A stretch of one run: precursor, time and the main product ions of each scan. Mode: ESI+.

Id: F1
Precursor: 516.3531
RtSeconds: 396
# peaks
#1 [73.032, 20]
#2 [121.063, 26]
#3 [165.090, 31]
#4 [359.198, 144]
#5 [359.212, 182]
#6 [471.318, 26]
#7 [516.359, 999]

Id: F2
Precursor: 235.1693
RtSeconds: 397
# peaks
#1 [57.071, 22]
#2 [98.972, 116]
#3 [179.097, 195]
#4 [216.945, 129]
#5 [235.166, 999]

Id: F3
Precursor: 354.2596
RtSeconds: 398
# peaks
#1 [207.111, 313]
#2 [337.154, 200]
#3 [337.240, 999]

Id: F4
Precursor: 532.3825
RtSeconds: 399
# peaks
#1 [403.233, 147]
#2 [515.364, 999]

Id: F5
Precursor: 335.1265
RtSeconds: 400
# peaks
#1 [88.117, 42]
#2 [252.210, 107]
#3 [335.124, 999]

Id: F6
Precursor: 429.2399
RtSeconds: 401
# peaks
#1 [89.115, 52]
#2 [271.149, 45]
#3 [272.154, 45]
#4 [350.876, 77]
#5 [429.246, 999]

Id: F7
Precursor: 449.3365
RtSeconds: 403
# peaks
#1 [59.065, 296]
#2 [389.096, 22]
#3 [449.339, 999]

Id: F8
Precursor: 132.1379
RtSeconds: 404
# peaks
#1 [58.068, 93]
#2 [71.957, 58]
#3 [86.098, 716]
#4 [100.116, 157]
#5 [103.952, 28]
#6 [114.128, 44]
#7 [115.083, 44]
#8 [115.091, 29]
#9 [115.138, 58]
#10 [132.140, 999]

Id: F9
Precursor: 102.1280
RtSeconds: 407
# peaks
#1 [58.067, 8]
#2 [59.902, 13]
#3 [60.047, 277]
#4 [60.083, 241]
#5 [74.099, 8]
#6 [102.130, 999]

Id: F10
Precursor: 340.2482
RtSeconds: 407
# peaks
#1 [83.081, 41]
#2 [102.119, 46]
#3 [121.067, 99]
#4 [159.034, 57]
#5 [211.095, 262]
#6 [239.137, 70]
#7 [257.967, 145]
#8 [295.105, 310]
#9 [298.180, 156]
#10 [340.247, 999]

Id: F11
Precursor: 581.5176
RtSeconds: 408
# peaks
#1 [229.157, 141]
#2 [230.158, 94]
#3 [247.169, 113]
#4 [258.168, 96]
#5 [275.166, 158]
#6 [293.176, 153]
#7 [294.179, 88]
#8 [518.467, 367]
#9 [564.470, 999]
#10 [579.650, 86]

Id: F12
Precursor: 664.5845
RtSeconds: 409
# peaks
#1 [88.106, 16]
#2 [88.115, 17]
#3 [100.110, 69]
#4 [102.128, 204]
#5 [277.218, 41]
#6 [552.320, 78]
#7 [577.430, 40]
#8 [629.525, 368]
#9 [647.435, 99]
#10 [664.584, 999]

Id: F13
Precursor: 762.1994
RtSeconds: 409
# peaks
#1 [223.069, 57]
#2 [266.993, 83]
#3 [281.050, 98]
#4 [283.043, 77]
#5 [355.066, 72]
#6 [355.078, 167]
#7 [357.068, 82]
#8 [371.099, 279]
#9 [373.096, 113]
#10 [762.194, 999]

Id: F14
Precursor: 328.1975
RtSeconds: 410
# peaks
#1 [73.030, 427]
#2 [98.984, 414]
#3 [133.087, 231]
#4 [175.993, 464]
#5 [177.111, 288]
#6 [216.027, 294]
#7 [223.948, 299]
#8 [283.171, 701]
#9 [311.170, 999]
#10 [328.194, 724]

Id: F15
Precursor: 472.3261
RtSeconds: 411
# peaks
#1 [121.059, 13]
#2 [165.097, 66]
#3 [209.118, 25]
#4 [277.218, 28]
#5 [315.183, 189]
#6 [343.174, 21]
#7 [427.309, 190]
#8 [472.328, 999]

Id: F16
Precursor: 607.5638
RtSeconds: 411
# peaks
#1 [59.062, 29]
#2 [217.104, 211]
#3 [439.190, 261]
#4 [439.216, 78]
#5 [495.270, 673]
#6 [529.331, 172]
#7 [551.331, 761]
#8 [607.560, 999]

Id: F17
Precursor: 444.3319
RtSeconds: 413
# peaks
#1 [57.075, 31]
#2 [121.066, 45]
#3 [165.092, 71]
#4 [185.111, 43]
#5 [277.215, 56]
#6 [315.180, 338]
#7 [384.022, 45]
#8 [427.304, 528]
#9 [427.381, 139]
#10 [444.334, 999]

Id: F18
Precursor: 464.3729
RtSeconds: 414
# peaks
#1 [74.097, 234]
#2 [148.072, 21]
#3 [343.007, 354]
#4 [447.092, 90]
#5 [447.119, 396]
#6 [464.375, 999]

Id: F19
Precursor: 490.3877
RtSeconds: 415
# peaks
#1 [83.086, 46]
#2 [88.114, 8]
#3 [100.114, 360]
#4 [490.384, 999]

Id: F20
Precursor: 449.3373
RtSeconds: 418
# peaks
#1 [59.064, 320]
#2 [142.059, 14]
#3 [241.064, 19]
#4 [389.019, 8]
#5 [389.043, 16]
#6 [449.341, 999]

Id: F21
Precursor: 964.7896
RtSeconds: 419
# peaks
#1 [413.266, 155]
#2 [574.516, 999]
#3 [964.793, 432]

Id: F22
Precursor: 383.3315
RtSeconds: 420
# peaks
#1 [81.070, 54]
#2 [88.115, 28]
#3 [112.919, 8]
#4 [271.162, 94]
#5 [322.986, 120]
#6 [383.335, 999]

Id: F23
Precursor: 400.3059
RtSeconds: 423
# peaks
#1 [88.111, 137]
#2 [88.121, 88]
#3 [165.084, 40]
#4 [165.093, 53]
#5 [271.151, 974]
#6 [327.197, 150]
#7 [383.262, 41]
#8 [383.285, 469]
#9 [400.308, 999]

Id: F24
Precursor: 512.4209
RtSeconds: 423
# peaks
#1 [89.063, 110]
#2 [133.088, 67]
#3 [177.113, 39]
#4 [271.147, 192]
#5 [327.201, 738]
#6 [512.415, 999]

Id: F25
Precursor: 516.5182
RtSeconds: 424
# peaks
#1 [121.064, 63]
#2 [165.086, 30]
#3 [177.110, 69]
#4 [205.106, 66]
#5 [233.188, 70]
#6 [264.269, 999]
#7 [277.223, 210]
#8 [359.205, 333]
#9 [471.310, 212]
#10 [471.334, 75]

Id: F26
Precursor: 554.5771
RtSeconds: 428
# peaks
#1 [253.272, 35]
#2 [264.268, 237]
#3 [265.272, 411]
#4 [266.276, 196]
#5 [282.279, 30]
#6 [283.283, 45]
#7 [506.521, 25]
#8 [518.520, 107]
#9 [534.524, 30]
#10 [536.531, 999]

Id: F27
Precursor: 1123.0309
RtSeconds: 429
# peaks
#1 [571.425, 12]
#2 [571.512, 114]
#3 [847.272, 999]
#4 [847.773, 106]
#5 [1123.035, 546]

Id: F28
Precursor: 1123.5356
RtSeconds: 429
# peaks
#1 [571.508, 134]
#2 [572.007, 105]
#3 [847.265, 388]
#4 [847.302, 72]
#5 [847.775, 999]
#6 [1123.539, 798]

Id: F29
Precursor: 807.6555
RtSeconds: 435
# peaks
#1 [88.113, 12]
#2 [579.534, 999]
#3 [580.541, 43]
#4 [720.553, 657]
#5 [807.658, 630]

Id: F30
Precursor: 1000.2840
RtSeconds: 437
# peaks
#1 [356.070, 117]
#2 [371.101, 180]
#3 [371.120, 80]
#4 [372.098, 120]
#5 [431.091, 43]
#6 [762.615, 114]
#7 [965.259, 64]
#8 [1000.295, 999]

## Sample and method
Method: QTOF positive mode
Material: lipid standards
Run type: standard
Title: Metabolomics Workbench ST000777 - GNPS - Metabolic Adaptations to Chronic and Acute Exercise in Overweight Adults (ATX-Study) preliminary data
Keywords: Metabolomics Workbench, ST000777, MS analysis
